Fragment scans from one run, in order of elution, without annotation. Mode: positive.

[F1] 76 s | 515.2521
> 50 %:
302.1333
20–50 %:
515.2475
5–20 %:
112.0907 155.0824 183.1121 186.1204 215.1388 228.1326 244.1268 286.1690 287.1785 303.1313 331.1591 513.2671
≤ 5 %:
133.0647 161.1091 205.0894 211.1088 229.1176 229.1523 238.1023 300.1612 512.2715 513.2230

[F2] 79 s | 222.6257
> 50 %:
130.0526 173.1290
20–50 %:
115.0847 131.0515 167.1237 201.1252
5–20 %:
85.0415 86.0889 88.0416 161.1021 165.0302 165.0494 166.1191 173.0995 178.0817 185.1300 186.1621 194.1003 196.1347 197.1016 213.0913

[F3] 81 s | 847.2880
> 50 %:
847.2905
20–50 %:
244.1310 474.1938 807.9987
5–20 %:
147.0769 230.1153 259.1135 264.0965 276.1391 310.1021 328.1232 345.1595 411.1487 426.0984 428.2614 439.1477 444.2440 455.1065 457.1577 475.1874 543.9451 582.3318 589.2797 603.2559 604.2361 749.2931 750.3291 807.9412

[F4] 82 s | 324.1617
> 50 %:
229.1529 272.1319
20–50 %:
147.1022 161.1057 166.0732 183.1174 183.1479 213.1149 255.1120 301.1455
5–20 %:
86.0785 86.0934 116.0572 128.0844 129.1039 132.1019 180.0853 191.0960 195.1167 203.0716 209.1373 220.0971 228.1160 253.0595 254.1459 262.0298 301.6705 309.1721

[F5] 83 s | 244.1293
> 50 %:
244.1263
20–50 %:
84.0829 98.0609 120.0563 120.0810 129.0973 131.0273 142.0708 147.0699 155.1250 181.1288 183.1522 185.0985 214.1675 217.0980 217.1365 227.1370 228.1723 229.1050
5–20 %:
101.0701 121.0620 130.0507 131.0557 167.0797 182.1020 226.1549 227.1153 228.1288

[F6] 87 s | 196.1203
> 50 %:
120.0806
20–50 %:
84.0813 169.1338
5–20 %:
93.0666 98.0521 103.0513 120.0574 130.0567 130.0931 141.1471 153.1459 177.0961 178.1231

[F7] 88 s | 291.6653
> 50 %:
129.1025 215.1385 219.1618 240.1311
20–50 %:
84.0431 118.0841 158.0581 169.1291 240.0963 241.1368 245.1523 247.1541 260.1458 283.1458
5–20 %:
111.0917 130.1095 132.0685 144.0561 177.1026 186.0544 195.0719 195.1129 215.0783 216.1454 222.1244 225.1191 226.1564 290.1368

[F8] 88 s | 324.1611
> 50 %:
272.1351
20–50 %:
229.1474
5–20 %:
102.0541 112.0861 131.0201 144.0815 157.0928 169.1406 174.1308 181.0995 183.1471 196.0868 199.0697 200.1476 210.0869 226.1368 230.1544 240.1348 244.1371 251.1096 254.1196 255.1070 261.1582 271.1522 272.1019 273.1350 292.1652 305.1176

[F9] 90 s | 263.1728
> 50 %:
157.1320 185.1294 244.1614
20–50 %:
86.0970 245.0910
5–20 %:
84.0422 129.0982 133.1124 147.1138 150.0578 158.1379 167.0845 167.1138 175.0826 186.1290 195.0762 195.1055 199.0823 216.0950 217.1379 226.1518 227.1145 227.1360 245.0202 245.1626 246.0845 251.1429 261.0906

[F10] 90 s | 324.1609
> 50 %:
272.1341
20–50 %:
183.1483 229.1523 301.1602
5–20 %:
86.0895 112.0910 178.0864 210.1000 213.0941 230.1555 245.1459 253.1269 255.1079 260.1465 271.1506 273.1308 292.1562 302.1519 324.1573
≤ 5 %:
104.0544 131.0045 155.1216 200.1563 235.1044 244.1079 272.1794 287.1331 304.1663

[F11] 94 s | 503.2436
> 50 %:
187.1062 243.1077 244.1290 503.2391
20–50 %:
188.1105 242.1511 261.1449 344.1749 372.1487 500.2710 501.2733
5–20 %:
132.0727 133.0585 187.0722 199.1046 225.1195 226.0551 226.0814 226.1217 229.1097 230.1134 244.1022 298.1350 316.1490 331.1592 332.1431 399.1903 486.2111

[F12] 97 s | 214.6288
> 50 %:
130.0499
20–50 %:
115.0823 157.1333 185.1257 213.1243
5–20 %:
84.0469 85.0470 102.0516 121.0812 128.0989 130.0812 131.0483 138.1348 141.1069 163.0734 164.0675 165.0885 167.0788 168.1001 169.1268 173.1243 174.1263 178.1345 187.1216 192.1098 197.1305 211.1442 213.0948

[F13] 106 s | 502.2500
> 50 %:
187.1064
20–50 %:
344.1813 502.2502
5–20 %:
188.1108 199.0705 199.1077 217.0842 227.1028 244.0940 244.1215 373.1428 500.2697
≤ 5 %:
261.1413 298.1404 331.1603

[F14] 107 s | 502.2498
> 50 %:
187.1059
20–50 %:
344.1793 502.2509
5–20 %:
188.1083 199.0687 199.1052 215.1409 227.1004 244.0930 244.1282 298.1358 301.1494 316.1474 331.1619 500.2679
≤ 5 %:
217.0828 225.1207 242.1456 345.1793

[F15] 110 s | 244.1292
> 50 %:
244.1273
5–20 %:
86.0953 129.1041 142.0681 147.0762 147.1124 156.0815 157.1385 173.1267 198.1312 211.1457 225.1507 229.1081 239.1545
≤ 5 %:
130.0369 130.0868 141.0357 141.0649 164.0850 169.1006 174.1377 187.1412 198.0757 200.0815 209.1133 215.1408 227.0826 242.1851

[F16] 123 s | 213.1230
> 50 %:
213.1213
5–20 %:
116.0677
≤ 5 %:
117.0782 143.1195 157.1090 167.0690 167.1111 168.1364 169.0985 171.1009 173.1087 194.0329

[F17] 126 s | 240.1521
> 50 %:
86.0943 110.0706 223.1543 234.1231 235.1179
20–50 %:
166.0615 178.1358 199.1844 229.1542 240.1528
5–20 %:
93.0446 116.0769 122.0722 167.0637 167.1157 176.1038 179.1183 183.1524 187.1116 200.1506 200.1997 205.1006 213.0957 213.1369 217.1546 222.1227 229.0929 235.0897

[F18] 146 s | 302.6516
> 50 %:
116.0709
20–50 %:
227.1028 261.1247
5–20 %:
102.0514 110.0653 117.0710 136.0756 144.0984 147.1159 158.1000 159.0893 169.1359 197.1268 201.1318 210.1193 216.1020 219.0663 228.0909 233.1259 240.1371 249.0778 249.1366 257.1607 283.1231 285.1223 301.1199
≤ 5 %:
172.0453 293.0742

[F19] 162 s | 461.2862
> 50 %:
229.1548 459.2625 461.2858
20–50 %:
197.1292 223.1518 251.1497 263.1399
5–20 %:
102.0542 110.0720 169.1327 171.1106 171.1511 178.1318 179.1325 183.1479 186.1209 203.1232 205.1017 211.1453 230.1526 233.0921 244.1310 245.1258 252.1544 264.1455 360.1957 361.1948 433.2795

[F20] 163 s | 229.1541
> 50 %:
229.1536
5–20 %:
113.0439 181.0990 182.1061 201.1245 211.1101 212.1113
≤ 5 %:
136.0215 184.0738 212.0778

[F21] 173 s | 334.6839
> 50 %:
201.1219 212.1027
20–50 %:
86.0952 229.1180 229.1528
5–20 %:
132.0972 167.0795 183.1133 183.1541 184.1080 195.0740 201.0774 202.1275 213.1085 230.1606 309.1530
≤ 5 %:
133.0597 156.1039 261.1560 264.1404

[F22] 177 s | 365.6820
> 50 %:
167.0803 217.1350 229.1504 244.1384 244.1642
20–50 %:
116.0614 120.0827 183.1157 200.1112 215.0945 243.0779 243.1236 245.1278 289.1284
5–20 %:
102.0564 110.0705 121.0763 131.1147 144.0875 169.0846 198.1019 219.1389 227.1237 229.1022 255.1121 256.1589 304.1568 341.1241

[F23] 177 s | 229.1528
> 50 %:
229.1514
20–50 %:
181.0961
5–20 %:
200.0999 211.1014

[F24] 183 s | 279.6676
> 50 %:
120.0789 166.0845
20–50 %:
144.0812 199.1418
5–20 %:
86.0993 103.0524 150.0193 167.0846 171.1462 172.1526 179.1242 180.0704 182.1127 192.1037 197.1287 200.0771 204.0333 205.1016 207.1059 222.1272 249.0973 263.1331 264.1203 266.1802 278.0724 278.0980
≤ 5 %:
169.1311 224.9276

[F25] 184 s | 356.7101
> 50 %:
229.1539
5–20 %:
116.0707 169.1011 183.1218 212.1479 230.1584 240.1432 241.1436 269.1065 291.1615 337.1892
≤ 5 %:
132.0994 166.0624 181.0990 198.1197 213.2031 226.1165 235.1165 320.1793

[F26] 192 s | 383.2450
> 50 %:
244.1274
20–50 %:
185.1621 213.1620 245.1328
5–20 %:
86.0992 87.0765 116.0735 118.0876 127.0835 147.0763 170.1370 183.1482 211.1266 211.1472 214.1628 224.0995 227.1066 229.1586 230.1524 239.2022 243.9495 262.1348 268.1578 301.1950 326.2147 327.2397 343.1902 357.2056

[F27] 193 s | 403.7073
> 50 %:
120.0797 245.1120
20–50 %:
219.1493 246.1165 247.1435
5–20 %:
103.0558 116.0763 169.0907 217.1331 220.1555 227.1045 229.1567 230.1482 233.1637 243.1371 244.1155 247.1115 271.1295 296.1541 300.1642 316.1589 318.1703 344.1833 346.1991 374.1867
≤ 5 %:
86.0952 218.1437 259.1870

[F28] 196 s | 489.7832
> 50 %:
229.1546 326.2070
20–50 %:
116.0703
5–20 %:
136.0752 173.1265 199.1472 201.1227 203.1027 217.1299 226.1198 230.1590 231.1493 235.1485 244.1332 245.1279 247.1512 263.1430 327.2132 340.1597 453.2452 470.2538
≤ 5 %:
106.0476 174.1297 213.1227 342.1831 454.2357 487.2409

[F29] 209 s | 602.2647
> 50 %:
116.0716 217.1322 229.1537 230.1107 360.1908 473.2337 602.2715
20–50 %:
186.1079 201.1244 215.1353 227.1001 231.1703 244.1231 245.1243 264.0977 326.2026 487.2030
5–20 %:
169.1336 195.1148 218.1359 244.1616 247.1024 332.1439 340.1313 374.1655 453.2443 560.2928 600.3631

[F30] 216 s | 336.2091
> 50 %:
120.0804 132.1004 171.1487 199.1442
20–50 %:
86.0967 195.1076 279.1705
5–20 %:
86.0869 116.0681 121.0834 126.0527 130.0534 133.0761 133.1062 182.1196 195.0782 197.1181 199.1153 201.1210 213.1417 213.1635 217.1360 247.1361 280.1910 281.1597 296.1956 314.1790 334.2061

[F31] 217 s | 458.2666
> 50 %:
229.1549
20–50 %:
116.0706 230.1634 233.1649 261.1565
5–20 %:
110.0716 129.0895 132.1007 136.0722 169.0879 183.0901 184.0782 199.1081 213.1591 215.1386 229.1171 230.1311 235.1456 244.1231 260.1604 261.1254 263.1412 288.1897 332.1753 365.1832 450.2422 455.2927 456.2166

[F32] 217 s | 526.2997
> 50 %:
526.3030
20–50 %:
229.1560 395.2290
5–20 %:
116.0724 169.0803 169.1330 171.0951 172.0870 172.1253 211.1456 215.1283 216.1352 217.1347 227.1310 227.1569 235.1439 236.1355 244.1269 245.1309 255.1387 264.1284 312.1731 313.1799 413.2197 414.2186
≤ 5 %:
268.1428 295.1411 425.2184

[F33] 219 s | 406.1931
> 50 %:
217.1248 229.1561 307.1254
20–50 %:
114.0902 116.0271 116.0728 136.0754 148.0506 151.0856 181.0779 181.0970 185.1604 197.0854 227.1789 229.1144 229.1336 246.1061 247.1592 250.1303 261.1276 274.1178 279.1787 300.1409 306.1166 308.1297 324.1507 327.0939 368.2022

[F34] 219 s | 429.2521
> 50 %:
116.0730 229.1549 296.1012 316.1636
20–50 %:
106.0493 126.0919 134.0547 158.0890 167.0502 171.0929 184.1249 213.0918 213.1133 228.1129 244.1000 253.1996 263.1425 272.1506 298.1702 308.1801 340.1348 372.1862 413.2101 427.2570 429.2575
5–20 %:
250.0949 282.1234 324.1100

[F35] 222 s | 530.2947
> 50 %:
215.1382 229.1537
20–50 %:
226.1231 530.3000
5–20 %:
116.0690 136.0725 155.0834 169.1327 183.1466 185.1595 195.1125 212.1152 216.1434 227.0749 230.1308 244.1373 245.1324 254.1532 265.1432 284.1395 325.1852 328.1538 344.1766 348.1899 399.2000 435.2212 511.2810 512.2888

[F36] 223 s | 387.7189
> 50 %:
229.1544
20–50 %:
230.1566 302.1611
5–20 %:
120.0792 124.0646 140.0799 151.0316 158.0940 186.0880 188.0797 197.1017 203.1221 214.1320 215.1130 220.0892 227.1730 245.1330 246.1411 285.1317 303.1647 305.0981 309.1512 322.1591 326.2059 338.1317 351.1905 362.1789 386.1766

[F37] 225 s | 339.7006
> 50 %:
116.0698 212.1149
20–50 %:
185.1041
5–20 %:
105.0330 117.0746 186.1052 189.0738 195.0855 197.1039 212.0837 213.1263 229.1442 280.1815 325.1396 325.2006 326.1992 336.1709
≤ 5 %:
86.0999 118.0784 183.1515 239.1265 241.1192

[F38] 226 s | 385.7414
> 50 %:
120.0816 132.1014
20–50 %:
171.1533 197.1276 199.1456 215.1421 267.1339 342.1823
5–20 %:
109.0381 114.0587 116.0704 183.0957 187.0974 190.1319 197.0919 201.1445 212.1312 215.1166 219.1235 229.1580 231.1725 257.1307 272.1633 279.1746 302.1640 315.1781 342.1455 376.2254

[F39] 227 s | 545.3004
> 50 %:
201.1221 229.1532 300.1897 383.2259
20–50 %:
173.1282 230.1564 286.1748 384.2286 463.2538
5–20 %:
116.0692 155.0765 174.1345 183.1476 215.1430 217.1338 244.1268 245.1030 245.1243 248.1346 255.1704 287.1714 301.1956 302.1451 326.1976 360.1929 399.2039 435.2569 464.2496

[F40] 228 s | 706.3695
> 50 %:
230.1134
5–20 %:
183.1468 199.1126 213.0852 217.1352 229.1503 231.0930 231.1115 245.1266 252.1344 253.1237 317.1312 337.2245 341.1808 344.1813 365.2206 375.2349 384.2356 411.2125 574.2763 576.3301 594.3198 609.3339 704.4174
≤ 5 %:
316.1891 577.3516 595.3236 616.3398

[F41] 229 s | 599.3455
> 50 %:
229.1563 247.1127 275.1121 360.1937 473.2728
20–50 %:
116.0686 183.1487 211.1384 230.1089 245.1243 326.2099 344.1803 376.2229 474.2734 485.2475
5–20 %:
198.1282 201.1246 217.1290 230.0813 230.1536 233.1618 263.1405 273.1267 326.1773 342.1757 345.1913 361.1930 372.1533

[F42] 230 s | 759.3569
> 50 %:
229.1525 360.1889 759.3489
20–50 %:
263.1381 344.1781 527.2797 531.2061
5–20 %:
116.0697 148.0598 169.1368 197.1260 205.1163 213.1266 217.1335 229.1082 230.1112 230.1571 244.1250 245.1165 246.1174 326.2069 345.1859 361.1976 455.2182 471.2437 528.2685 588.3101 756.4118

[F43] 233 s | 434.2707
> 50 %:
132.1005 169.1325 197.1266 296.1958 395.2639
20–50 %:
279.1684 295.1894 297.2075 367.2603 393.2499
5–20 %:
98.0578 116.0687 171.1566 195.1111 215.1371 224.1120 229.1521 245.0977 270.1845 296.1352 297.1785 298.2004 321.1664 326.0773 343.1970 363.2525 376.2279 388.1851

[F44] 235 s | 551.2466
> 50 %:
229.1542 230.1164 245.1173 326.2055 551.2485
20–50 %:
118.0953 120.0661 126.0534 164.0898 183.1510 185.1606 195.1204 200.1374 210.0750 217.1358 228.1330 229.0957 230.1624 235.1365 244.1137 251.1358 263.1376 273.1160 291.1241 365.1735 365.2132 549.3298
5–20 %:
254.0596

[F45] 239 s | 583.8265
> 50 %:
326.2066 344.1830 360.1882
20–50 %:
116.0710 227.1032 229.1214 229.1512 230.1155 241.1554 242.1525 259.1149 263.1363 342.1823
5–20 %:
185.1670 203.1066 211.1451 244.1308 245.1005 245.1259 286.1793 300.1371 345.1730 358.1963 369.1312 380.1730 427.2622 455.2445 469.2201

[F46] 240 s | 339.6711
> 50 %:
116.0711 325.1380
20–50 %:
172.1092 179.1326 179.1541 184.1437 199.1801 201.1132 221.1253 241.0488 257.0835 258.0578 331.1472
5–20 %:
95.0278 168.1365 227.1026 263.0786 297.1425 297.1802 323.1998 326.1602 328.1510 328.3746

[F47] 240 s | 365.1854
> 50 %:
116.0707 208.0447
20–50 %:
131.0660 144.0533 212.0987 244.0899 250.1209 262.1890 267.1370 268.1354 293.1646 303.1234 348.1680
5–20 %:
201.1394

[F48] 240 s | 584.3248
> 50 %:
231.1232 326.2059
20–50 %:
183.1485 211.1432 259.1149 469.2518
5–20 %:
116.0678 212.1468 229.1549 230.1100 232.1207 242.1422 243.1386 244.1328 245.1206 260.1234 263.1237 271.1471 327.2035 345.1724 356.1712 360.1864 361.1885 441.2646 470.2522
≤ 5 %:
357.1664 469.2881 564.1941

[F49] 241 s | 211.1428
> 50 %:
211.1406
5–20 %:
167.1507 182.1221 183.1498 192.1051 194.1273
≤ 5 %:
164.0880 167.0591 184.1552

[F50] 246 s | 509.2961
> 50 %:
281.1491 394.2337
20–50 %:
229.1554 245.1139 326.2004 366.2405 509.2966
5–20 %:
86.0961 116.0674 147.1213 183.1482 215.1440 227.1159 244.1317 269.1571 283.1076 283.1524 359.1598 382.1050 388.2092 391.2934 394.1486 395.1880 395.2245 395.2480 411.1862 490.2674 507.2374

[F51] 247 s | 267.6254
> 50 %:
167.0614 185.0698
20–50 %:
110.0698 156.0806 167.0434 168.0698 209.0961 221.1439
5–20 %:
90.0526 97.1011 111.0725 122.0687 165.0270 166.0602 170.0478 178.1275 181.7777 212.0606 212.0813 223.1371 223.1607 227.0905 227.1148 229.1560 240.1228 249.1557 257.1557 262.0972

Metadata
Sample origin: Staphylococcus epidermidis
MS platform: maXis
Extract: methanol
Medium: Tryptic Soy Broth
Setting: healthy human skin isolate
Material: bacterial culture supernatant extract
Project: Staphylococcus healthy skin isolates
